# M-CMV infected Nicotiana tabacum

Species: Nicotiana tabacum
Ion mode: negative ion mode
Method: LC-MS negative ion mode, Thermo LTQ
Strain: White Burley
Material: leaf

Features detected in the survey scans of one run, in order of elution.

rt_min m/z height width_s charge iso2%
5.89 521.7 1.2e3 8 - -
5.89 947.9 8.3e2 5 - -
5.90 711.9 3.2e3 10 - -
5.90 354.5 3.0e3 6 - -
5.90 485.4 2.2e3 8 - -
5.90 299.4 2.0e3 14 - -
5.90 233.3 1.3e3 4 - -
5.90 927.7 1.2e3 5 - -
5.90 891.7 1.2e3 2 - -
5.91 638.6 3.6e3 3 1 -
5.91 823.7 3.0e3 11 - -
5.91 654.8 2.8e3 5 - -
5.91 776.9 2.8e3 7 - -
5.91 729.7 2.2e3 13 - -
5.91 841.8 2.1e3 3 - -
5.91 933.0 2.1e3 7 - -
5.91 810.6 2.0e3 3 - -
5.91 144.2 1.8e3 7 - -
5.91 738.6 1.6e3 3 - -
5.91 413.3 1.5e3 3 - -
5.91 959.6 1.1e3 4 - -
5.91 965.4 1.0e3 3 - -
5.91 709.2 3.1e3 5 - -
5.91 407.5 2.1e3 10 - -
5.91 278.4 2.1e3 2 - -
5.91 693.7 2.0e3 9 - -
5.91 389.4 1.7e3 2 - -
5.91 341.3 1.4e3 6 - -
5.91 634.7 1.4e3 4 - -
5.91 420.8 1.2e3 3 - -
5.91 812.7 1.2e3 5 - -
5.91 726.8 1.2e3 4 - -
5.92 397.4 4.4e3 4 - -
5.92 595.6 2.9e3 11 - -
5.92 411.6 2.5e3 6 1 -
5.92 680.1 1.4e3 3 - -
5.92 338.5 1.3e3 4 - -
5.92 827.5 9.5e2 3 - -
5.92 524.4 9.1e2 3 - -
5.93 437.5 4.2e3 16 1 -
5.93 353.4 3.7e3 8 - -
5.93 494.5 3.5e3 4 - -
5.93 696.7 3.2e3 11 - -
5.93 613.4 2.5e3 5 - -
5.93 711.5 2.3e3 4 - -
5.93 606.8 1.7e3 5 - -
5.93 340.5 1.4e3 2 - -
5.93 910.3 1.3e3 4 - -
5.93 911.3 1.3e3 5 - -
5.93 866.8 1.3e3 13 - -
5.93 323.3 1.1e3 7 - -
5.93 207.1 8.3e2 3 - -
5.93 451.6 6.9e2 2 - -
5.94 855.7 2.6e3 3 1 -
5.94 703.8 1.6e3 14 - -
5.94 604.7 1.4e3 6 - -
5.94 100.0 1.4e3 8 - -
5.94 977.6 1.3e3 4 - -
5.94 393.4 1.2e3 5 - -
5.94 564.7 1.2e3 5 - -
5.94 385.5 1.1e3 4 - -
5.94 580.7 1.0e3 5 - -
5.94 221.3 9.4e2 2 - -
5.94 156.2 9.2e2 5 - -
5.94 689.4 9.0e2 7 - -
5.94 351.4 1.2e3 6 - -
5.94 797.6 1.2e3 7 1 -
5.94 883.6 1.1e3 2 - -
5.94 555.6 9.0e2 3 - -
5.95 418.5 2.8e3 15 - -
5.95 537.5 2.6e3 10 - -
5.95 829.6 2.6e3 10 - -
5.95 755.5 2.5e3 4 - -
5.95 491.2 1.4e3 2 - -
5.95 294.3 1.4e3 12 - -
5.95 956.3 1.3e3 4 - -
5.95 676.8 1.2e3 12 - -
5.95 98.0 1.2e3 2 - -
5.95 850.6 1.1e3 4 - -
5.95 391.4 1.1e3 10 - -
5.95 675.7 9.9e2 5 - -
5.96 383.6 4.0e3 4 - -
5.96 384.6 2.1e3 6 - -
5.96 865.7 1.8e3 7 - -
5.96 174.0 1.6e3 7 - -
5.96 195.1 7.5e2 5 - -
5.97 767.4 2.1e3 5 - -
5.97 754.5 1.7e3 5 - -
5.97 420.5 1.5e3 9 - -
5.97 893.0 1.2e3 2 - -
5.97 369.3 8.9e2 3 - -
5.97 562.7 3.7e3 16 1 -
5.97 969.5 2.4e3 9 1 -
5.97 581.4 2.0e3 4 - -
5.97 118.3 1.2e3 4 - -
5.97 197.3 1.0e3 8 - -
5.97 738.7 9.9e2 5 - -
5.97 933.5 7.9e2 3 - -
5.97 583.6 7.1e2 3 - -
5.98 835.7 3.3e3 11 - -
5.98 803.7 3.3e3 15 - -
5.98 639.6 2.3e3 7 - -
5.98 709.9 1.8e3 3 - -
5.98 654.9 1.7e3 6 - -
5.98 402.1 1.7e3 3 - -
5.98 407.2 1.5e3 3 - -
5.98 857.3 1.4e3 4 - -
5.98 449.6 1.4e3 10 - -
5.98 687.7 1.2e3 14 - -
5.98 493.5 1.1e3 4 - -
5.98 853.6 1.0e3 5 - -
5.98 591.6 9.1e2 7 - -
5.98 377.3 8.8e2 6 - -
5.99 241.2 3.5e3 5 - -
5.99 736.7 3.2e3 7 - -
5.99 967.5 3.0e3 9 1 -
5.99 280.7 2.8e3 7 - -
5.99 315.2 2.1e3 2 - -
5.99 653.6 1.5e3 11 - -
5.99 200.2 1.2e3 5 - -
5.99 160.2 7.8e2 2 - -
6.00 575.4 4.4e3 6 1 -
6.00 501.5 4.4e3 5 1 -
6.00 863.3 4.0e3 20 - -
6.00 888.3 3.0e3 5 - -
6.00 918.5 2.6e3 14 - -
6.00 229.1 2.4e3 9 - -
6.00 966.9 1.6e3 6 - -
6.00 506.5 1.5e3 4 - -
6.00 931.6 1.5e3 5 - -
6.00 769.3 1.4e3 9 - -
6.00 508.6 8.4e2 5 - -
6.01 776.9 3.8e3 7 - -
6.01 737.7 3.3e3 7 - -
6.01 699.6 2.0e3 5 - -
6.01 328.7 2.0e3 6 - -
6.01 594.9 2.0e3 9 - -
6.01 921.5 1.6e3 4 - -
6.01 952.6 1.5e3 6 - -
6.01 291.3 1.0e3 5 - -
6.01 389.1 2.6e3 9 - -
6.01 351.1 1.4e3 3 - -
6.01 586.8 1.3e3 3 - -
6.01 651.8 1.2e3 9 - -
6.01 305.4 1.1e3 5 - -
6.01 98.1 1.1e3 6 - -
6.01 892.5 1.0e3 5 - -
6.01 120.0 1.0e3 11 - -
6.01 132.1 9.9e2 8 - -
6.01 207.1 7.7e2 5 - -
6.01 649.9 7.0e2 7 - -
6.02 431.5 4.1e3 3 1 -
6.02 398.9 3.4e3 16 - -
6.02 930.4 1.7e3 6 - -
6.02 910.5 1.6e3 4 - -
6.02 903.8 1.4e3 11 - -
6.02 985.8 1.0e3 5 - -
6.03 778.7 4.2e3 12 - -
6.03 906.8 3.5e3 4 - -
6.03 371.5 3.2e3 3 - -
6.03 954.5 3.2e3 4 - -
6.03 805.5 2.9e3 5 - -
6.03 398.3 2.3e3 4 - -
6.03 730.9 2.2e3 7 - -
6.03 803.0 1.7e3 4 - -
6.03 757.7 1.4e3 9 - -
6.03 429.5 1.2e3 3 - -
6.03 538.6 1.2e3 16 - -
6.03 434.5 8.0e2 5 - -
6.04 929.5 2.7e3 4 1 -
6.04 495.4 2.7e3 7 - -
6.04 395.2 2.5e3 3 - -
6.04 683.8 2.1e3 4 - -
6.04 585.7 1.7e3 6 - -
6.04 934.9 1.5e3 3 - -
6.04 901.7 1.5e3 13 1 -
6.04 905.3 1.2e3 3 - -
6.04 970.9 8.5e2 8 - -
6.04 221.2 8.3e2 9 - -
6.04 884.5 2.8e3 4 - -
6.04 916.7 2.6e3 6 - -
6.04 349.5 2.6e3 2 - -
6.04 929.3 2.5e3 5 - -
6.04 945.6 1.7e3 11 1 -
6.04 94.0 1.6e3 7 - -
6.04 652.8 1.1e3 4 - -
6.04 521.6 1.1e3 8 - -
6.04 657.7 1.1e3 13 - -
6.04 309.4 1.0e3 9 - -
6.04 534.7 1.0e3 6 - -
6.04 539.6 9.3e2 9 - -
6.04 303.5 8.7e2 3 - -
6.05 461.5 3.6e3 8 - -
6.05 399.2 2.9e3 5 - -
6.05 753.0 2.4e3 3 - -
6.05 478.7 1.8e3 7 - -
6.05 515.5 1.6e3 5 - -
6.05 390.3 1.3e3 7 - -
6.05 926.2 1.1e3 4 - -
6.06 619.8 4.0e3 28 - -
6.06 415.5 3.7e3 2 - -
6.06 707.4 2.4e3 2 - -
6.06 424.6 2.2e3 7 - -
6.06 924.3 1.7e3 5 - -
6.06 88.0 1.7e3 8 - -
6.06 932.8 1.4e3 6 - -
6.06 839.6 1.4e3 2 - -
6.06 235.2 1.2e3 5 - -
6.06 267.3 1.2e3 8 - -
6.06 259.3 1.1e3 16 - -
6.06 130.2 1.0e3 3 - -
6.06 451.5 1.0e3 6 - -
6.06 487.4 5.6e2 2 - -
6.07 733.8 3.5e3 5 - -
6.07 250.3 1.6e3 3 - -
6.07 933.4 1.5e3 4 - -
6.07 298.3 1.4e3 4 - -
6.07 755.6 1.1e3 7 - -
6.07 126.2 9.4e2 4 - -
6.08 824.8 2.6e3 5 - -
6.08 735.6 2.2e3 6 - -
6.08 369.5 2.1e3 3 - -
6.08 857.9 2.0e3 5 - -
6.08 683.0 1.7e3 3 - -
6.08 665.7 1.5e3 6 - -
6.08 838.7 1.3e3 5 - -
6.08 706.7 1.2e3 22 - -
6.08 355.1 3.7e3 13 - -
6.08 709.6 3.1e3 9 - -
6.08 888.2 2.4e3 9 - -
6.08 639.2 2.2e3 4 - -
6.08 919.7 1.9e3 10 - -
6.08 352.6 1.8e3 5 - -
6.08 878.6 1.7e3 3 - -
6.08 650.9 1.6e3 11 - -
6.08 420.7 1.6e3 5 - -
6.08 233.2 1.1e3 6 - -
6.08 496.5 9.8e2 4 - -
6.08 656.6 9.7e2 6 - -
6.08 529.5 8.8e2 4 - -
6.08 685.6 8.7e2 5 - -
6.09 913.5 3.3e3 9 - -
6.09 925.3 2.7e3 4 - -
6.09 354.5 2.1e3 10 - -
6.09 443.4 1.7e3 7 - -
6.09 407.4 1.5e3 8 - -
6.09 382.8 1.2e3 4 - -
6.09 906.4 1.2e3 4 - -
6.09 193.1 1.1e3 7 - -
6.09 971.5 1.0e3 2 - -
6.10 723.7 4.1e3 10 - -
6.10 648.9 2.6e3 6 - -
6.10 381.5 2.3e3 5 - -
6.10 172.4 2.1e3 3 - -
6.10 85.0 1.5e3 15 - -
6.10 395.5 1.4e3 2 - -
6.10 191.2 1.3e3 9 - -
6.10 982.5 9.4e2 3 - -
6.10 943.9 2.6e3 3 - -
6.10 899.1 2.3e3 7 - -
6.10 735.9 1.9e3 6 - -
6.10 957.3 1.8e3 5 - -
6.10 356.4 1.8e3 10 - -
6.10 264.4 1.1e3 7 - -
6.10 402.1 1.1e3 8 - -
6.10 880.9 8.2e2 6 - -
6.11 923.0 3.3e3 2 - -
6.11 271.3 1.9e3 5 - -
6.11 838.3 1.9e3 4 - -
6.11 633.2 1.9e3 6 - -
6.11 396.7 1.5e3 3 - -
6.11 464.6 1.4e3 5 - -
6.11 787.8 1.3e3 4 - -
6.11 801.7 1.2e3 9 - -
6.11 757.7 9.3e2 11 - -
6.12 655.7 2.3e3 8 - -
6.12 641.6 2.2e3 5 - -
6.12 784.7 2.0e3 4 1 -
6.12 162.1 1.7e3 22 - -
6.12 897.3 1.5e3 5 - -
6.12 625.7 1.5e3 9 - -
6.12 587.0 1.4e3 3 - -
6.12 610.1 1.0e3 3 - -
6.12 435.6 1.0e3 4 - -
6.12 728.5 6.6e2 2 - -
6.13 911.4 3.3e3 4 - -
6.13 410.5 2.1e3 4 - -
6.13 920.7 2.1e3 3 1 -
6.13 577.4 2.1e3 4 - -
6.13 705.7 2.0e3 5 - -
6.13 865.1 1.4e3 6 - -
6.13 752.6 1.3e3 4 - -
6.13 154.1 1.2e3 3 - -
6.13 463.5 1.0e3 4 - -
6.13 605.5 9.3e2 4 - -
6.13 212.1 8.6e2 5 - -
6.13 321.4 6.6e2 4 - -
6.13 924.7 2.5e3 2 - -
6.13 748.9 2.1e3 3 - -
6.13 620.8 2.1e3 3 - -
6.13 928.5 1.8e3 10 - -
6.13 633.6 1.7e3 7 - -
6.13 636.5 1.7e3 8 - -
6.13 836.6 1.5e3 3 - -
6.13 726.7 1.5e3 6 - -
6.13 900.1 1.4e3 4 - -
6.13 384.8 6.4e2 4 - -
6.14 732.8 3.7e3 19 - -
6.14 389.1 3.2e3 6 - -
6.14 766.7 2.9e3 9 - -
6.14 780.6 2.8e3 19 - -
6.14 923.8 2.1e3 3 - -
6.14 889.3 2.0e3 7 - -
6.14 682.8 1.8e3 6 - -
6.14 880.4 1.7e3 3 - -
6.14 851.8 1.5e3 2 - -
6.14 420.5 1.3e3 2 - -
6.14 449.6 1.2e3 5 - -
6.14 190.3 1.2e3 8 - -
6.14 770.8 1.1e3 10 - -
6.14 377.2 1.1e3 10 - -
6.14 505.5 1.0e3 8 - -
6.14 341.4 8.8e2 8 - -
6.15 912.5 4.2e3 4 - -
6.15 936.7 3.7e3 6 - -
6.15 797.7 3.6e3 6 - -
6.15 837.3 2.4e3 3 - -
6.15 898.4 2.4e3 6 - -
6.15 857.4 2.2e3 4 - -
6.15 250.3 1.6e3 19 - -
6.15 651.6 1.3e3 4 - -
6.15 670.6 1.2e3 5 - -
6.15 650.4 1.2e3 4 - -
6.15 952.4 1.0e3 5 - -
6.15 665.6 1.0e3 8 - -
6.15 439.3 8.9e2 4 - -
6.15 305.3 8.6e2 6 - -
6.15 340.4 8.1e2 6 - -
6.15 434.6 7.5e2 4 - -
6.15 515.4 6.9e2 5 - -
6.15 489.5 5.6e2 4 - -
6.16 724.7 4.1e3 14 - -
6.16 856.9 4.0e3 4 - -
6.16 587.7 2.2e3 9 1 -
6.16 807.7 2.2e3 8 - -
6.16 155.1 2.1e3 12 - -
6.16 337.5 1.7e3 4 - -
6.16 651.2 1.6e3 6 - -
6.16 421.6 1.5e3 3 - -
6.16 323.4 1.3e3 9 - -
6.16 383.6 1.1e3 10 - -
6.16 610.7 1.0e3 5 - -
6.16 969.7 9.3e2 6 - -
6.16 898.2 2.7e3 5 - -
6.16 666.8 2.4e3 4 - -
6.16 925.4 2.4e3 4 1 -
6.16 696.0 1.4e3 2 - -
6.16 397.0 1.0e3 4 - -
6.16 207.1 6.4e2 3 - -
6.17 877.7 3.0e3 2 - -
6.17 669.6 2.4e3 9 - -
6.17 730.0 2.2e3 5 - -
6.17 188.2 1.5e3 39 - -
6.17 767.7 1.3e3 10 - -
6.17 577.8 1.1e3 6 - -
6.17 634.5 5.8e2 4 - -
6.18 282.4 3.3e3 8 - -
6.18 776.3 2.0e3 4 - -
6.18 144.3 2.0e3 4 - -
6.18 855.6 1.9e3 3 - -
6.18 933.3 1.6e3 4 - -
6.18 249.2 1.3e3 28 - -
6.18 905.6 1.1e3 5 - -
6.18 507.2 9.4e2 13 - -
6.18 388.5 9.1e2 3 - -
6.18 985.7 8.3e2 4 - -
6.19 829.6 1.8e3 3 - -
6.19 703.0 1.6e3 3 1 -
6.19 299.3 1.6e3 5 - -
6.19 676.9 1.5e3 8 - -
6.19 953.4 1.3e3 5 - -
6.19 189.1 1.1e3 7 - -
6.19 805.1 2.4e3 4 - -
6.19 787.8 1.6e3 2 - -
6.19 851.2 1.4e3 3 - -
6.19 387.3 1.2e3 7 - -
6.19 624.9 1.1e3 12 - -
6.19 969.1 9.5e2 5 - -
6.20 607.5 2.1e3 2 - -
6.20 393.1 1.9e3 4 - -
6.20 552.7 1.6e3 8 - -
6.20 451.5 9.9e2 5 - -
6.20 396.2 7.7e2 2 - -
6.20 521.6 7.4e2 5 - -
6.20 485.4 7.3e2 3 - -
6.20 478.6 7.2e2 4 - -
6.21 675.6 1.8e3 5 - -
6.21 711.5 1.8e3 5 - -
6.21 632.8 1.7e3 11 - -
6.21 381.4 1.6e3 4 - -
